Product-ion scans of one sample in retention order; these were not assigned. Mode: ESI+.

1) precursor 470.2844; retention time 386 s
133.0863   677
166.0950   344
188.1075   347
375.1987   355
435.2402   357
451.2314   315
467.2680   500
467.7775   485
468.2777   408
470.2848   9999

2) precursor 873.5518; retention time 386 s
133.0863   115
177.1136   85
199.1014   84
235.1698   99
246.1021   102
287.1481   115
305.2496   103
306.2520   77
873.5514   9999

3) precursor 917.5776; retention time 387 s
243.1220   181
565.9519   250
639.3582   186
677.9743   354
917.5789   9999

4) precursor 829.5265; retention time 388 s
133.0851   125
142.0613   53
199.0961   68
215.0936   54
235.1738   65
236.1744   51
243.1244   67
287.1464   70
305.2455   117
318.1680   71
375.1990   57
523.2692   67
829.5265   9999

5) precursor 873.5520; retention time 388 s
133.0880   220
191.1438   140
286.9875   139
287.1484   134
873.5518   9999

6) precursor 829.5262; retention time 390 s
133.0886   266
165.0903   88
175.1498   137
235.1749   97
419.2219   94
573.4876   128
829.5259   9999

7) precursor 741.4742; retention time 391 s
177.1147   51
191.1418   59
199.0965   62
215.0880   53
287.1485   72
741.4747   9999

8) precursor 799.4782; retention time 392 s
741.4724   778
742.4780   402
743.4782   143
799.4799   9999

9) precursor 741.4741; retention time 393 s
205.1560   116
215.0934   117
741.4743   9999

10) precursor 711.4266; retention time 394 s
103.0424   73
149.0960   59
185.0453   70
345.1475   59
405.1756   57
433.1994   60
653.4211   374
654.4258   123
709.4858   59
711.4269   9999

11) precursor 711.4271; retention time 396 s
381.1988   395
653.4247   449
654.4349   467
711.4275   9999

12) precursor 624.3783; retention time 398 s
393.9699   475
477.9868   696
540.0051   1418
558.0153   442
622.0284   9999
624.3792   2541

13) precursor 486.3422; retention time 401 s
103.0403   2920
121.0667   3462
135.0815   2978
165.0913   3059
177.0917   2683
179.1073   2663
197.1178   9999
198.1203   1743
209.1181   2065
235.1693   2148
265.1433   2771
283.1549   3071
329.1602   7963
399.2373   2060

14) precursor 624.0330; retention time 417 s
477.9888   648
540.0057   1191
558.0154   489
622.0292   9999

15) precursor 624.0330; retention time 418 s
477.9889   519
540.0057   1362
622.0290   9999

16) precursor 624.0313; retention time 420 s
477.9890   621
540.0054   1319
558.0145   463
622.0294   9999

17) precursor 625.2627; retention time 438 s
331.9563   489
393.9683   574
413.9754   476
455.9881   705
475.9898   608
477.9872   875
538.2565   532
540.0047   2099
541.0045   554
558.0123   782
622.0276   9999
623.0303   4350
625.2624   950

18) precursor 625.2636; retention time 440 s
393.9692   539
475.9932   628
477.9891   552
538.2532   447
540.0042   1528
541.0051   404
558.0157   514
622.0282   9999
623.0300   3506
625.2635   846

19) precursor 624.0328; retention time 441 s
393.9705   482
475.9913   459
477.9885   525
540.0056   1434
558.0143   562
622.0292   9999

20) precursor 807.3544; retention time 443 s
135.0430   2693
247.0948   9999
248.0981   1202
359.1467   7245
360.1497   1438
471.1985   2812
472.1992   771
583.2489   1156
695.3010   528
807.3521   1236

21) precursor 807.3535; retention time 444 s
135.0425   3044
247.0945   9999
248.0989   1148
359.1458   6703
360.1514   1503
471.1968   3020
472.2009   784
583.2488   1339
695.2997   733
807.3530   1019

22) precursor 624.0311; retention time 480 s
477.9885   610
540.0055   1474
558.0160   579
622.0289   9999

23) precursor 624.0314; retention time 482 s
477.9875   651
540.0045   1637
558.0136   469
622.0283   9999

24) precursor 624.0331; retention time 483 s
393.9692   474
477.9897   484
540.0048   1205
558.0141   422
622.0284   9999

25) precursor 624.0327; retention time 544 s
477.9889   520
540.0058   1288
558.0157   439
622.0285   9999

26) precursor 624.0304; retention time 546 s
455.9857   482
477.9894   651
540.0054   1404
558.0162   474
622.0290   9999

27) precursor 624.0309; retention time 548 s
477.9894   539
540.0055   1474
622.0292   9999

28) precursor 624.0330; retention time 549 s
455.9873   413
477.9883   733
540.0061   1417
558.0156   455
622.0291   9999

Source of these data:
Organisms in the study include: Blanks, Standards, Soil
Material: soil
Title: 3D Nightshades Soils, Blanks, Standards
Keywords: Plants, Soil, Untargeted Metabolomics, Metabolomics
MassIVE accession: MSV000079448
